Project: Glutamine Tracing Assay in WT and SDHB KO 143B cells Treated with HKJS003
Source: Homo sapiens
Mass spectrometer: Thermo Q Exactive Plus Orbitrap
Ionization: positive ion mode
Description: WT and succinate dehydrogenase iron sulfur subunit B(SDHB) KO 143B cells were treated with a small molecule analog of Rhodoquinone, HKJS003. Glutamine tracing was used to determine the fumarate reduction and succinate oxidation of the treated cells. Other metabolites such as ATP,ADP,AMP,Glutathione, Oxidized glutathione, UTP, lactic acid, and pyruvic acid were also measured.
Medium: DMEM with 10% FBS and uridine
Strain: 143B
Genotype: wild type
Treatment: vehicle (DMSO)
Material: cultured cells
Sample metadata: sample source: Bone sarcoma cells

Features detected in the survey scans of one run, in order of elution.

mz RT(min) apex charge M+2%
402.133 7.78 1.6e5 - -
383.116 7.78 1.4e5 - -
305.070 7.78 1.2e5 - -
385.004 7.78 1.2e5 - -
292.103 7.78 1.1e5 - -
180.003 7.78 1.1e5 - -
205.118 7.78 1.0e5 - -
284.197 7.78 8.2e4 - -
211.109 7.78 7.7e4 - -
216.981 7.78 6.4e4 - -
422.106 7.78 5.7e4 - -
318.098 7.78 4.1e4 - -
252.144 7.81 3.4e5 - -
198.043 7.81 2.2e5 - -
129.139 7.81 1.3e5 - -
216.065 7.81 9.3e4 - -
193.095 7.81 9.3e4 - -
428.276 7.81 6.5e4 - -
281.030 7.81 6.1e4 - -
120.102 7.81 6.0e4 - -
295.096 7.81 5.8e4 - -
220.133 7.81 5.3e4 - -
353.122 7.81 4.6e4 - -
239.049 7.81 4.5e4 - -
202.144 7.81 4.5e4 - -
128.082 7.81 4.2e4 - -
246.181 7.83 3.1e5 - -
407.076 7.83 2.4e5 - -
330.097 7.83 1.7e5 - -
338.182 7.83 1.4e5 - -
112.112 7.83 1.2e5 - -
416.374 7.83 1.1e5 - -
115.087 7.83 1.0e5 - -
299.053 7.83 9.5e4 - -
602.190 7.83 8.4e4 - -
95.086 7.83 7.5e4 - -
134.118 7.83 7.4e4 - -
199.015 7.83 7.3e4 - -
458.066 7.83 7.1e4 - -
211.200 7.83 6.2e4 - -
272.999 7.83 5.7e4 - -
318.023 7.83 5.3e4 - -
165.068 7.83 4.4e4 - -
146.081 7.85 3.6e5 - -
84.045 7.85 3.5e5 - -
142.048 7.85 3.3e5 - -
161.092 7.85 2.9e5 - -
214.012 7.85 2.8e5 - -
251.017 7.85 2.5e5 - -
196.064 7.85 2.5e5 - -
390.105 7.85 2.3e5 - -
414.102 7.85 2.2e5 - -
121.063 7.85 2.1e5 - -
244.079 7.85 1.9e5 - -
180.062 7.85 1.8e5 - -
308.115 7.85 1.5e5 - -
261.093 7.85 1.5e5 - -
139.988 7.85 1.4e5 - -
143.082 7.85 1.4e5 - -
140.986 7.85 1.4e5 - -
295.044 7.85 1.4e5 - -
317.025 7.85 1.3e5 - -
436.084 7.85 1.2e5 - -
190.108 7.85 1.2e5 - -
212.064 7.85 1.1e5 - -
217.067 7.85 1.1e5 - -
171.096 7.85 1.1e5 - -
173.041 7.85 1.0e5 - -
310.176 7.85 9.1e4 - -
166.065 7.85 8.7e4 - -
206.991 7.85 8.4e4 - -
162.076 7.85 7.8e4 - -
158.165 7.85 7.8e4 - -
328.114 7.85 7.7e4 - -
179.037 7.85 6.5e4 - -
274.071 7.85 6.2e4 - -
399.251 7.85 5.7e4 - -
89.108 7.85 5.6e4 - -
247.129 7.85 4.9e4 - -
182.118 7.85 4.4e4 - -
143.118 7.85 4.2e4 - -
219.134 7.88 3.8e5 - -
401.215 7.88 2.9e5 - -
98.061 7.88 1.8e5 - -
216.008 7.88 1.5e5 - -
230.045 7.88 1.4e5 - -
112.095 7.88 1.2e5 - -
375.199 7.88 1.2e5 - -
396.129 7.88 9.2e4 - -
126.128 7.88 8.0e4 - -
488.178 7.88 7.8e4 - -
317.182 7.88 7.5e4 - -
416.097 7.88 7.4e4 - -
75.058 7.88 6.3e4 - -
296.041 7.88 6.3e4 - -
126.103 7.88 5.3e4 - -
206.154 7.88 5.2e4 - -
430.230 7.88 4.8e4 - -
158.137 7.88 4.5e4 - -
377.229 7.88 4.2e4 - -
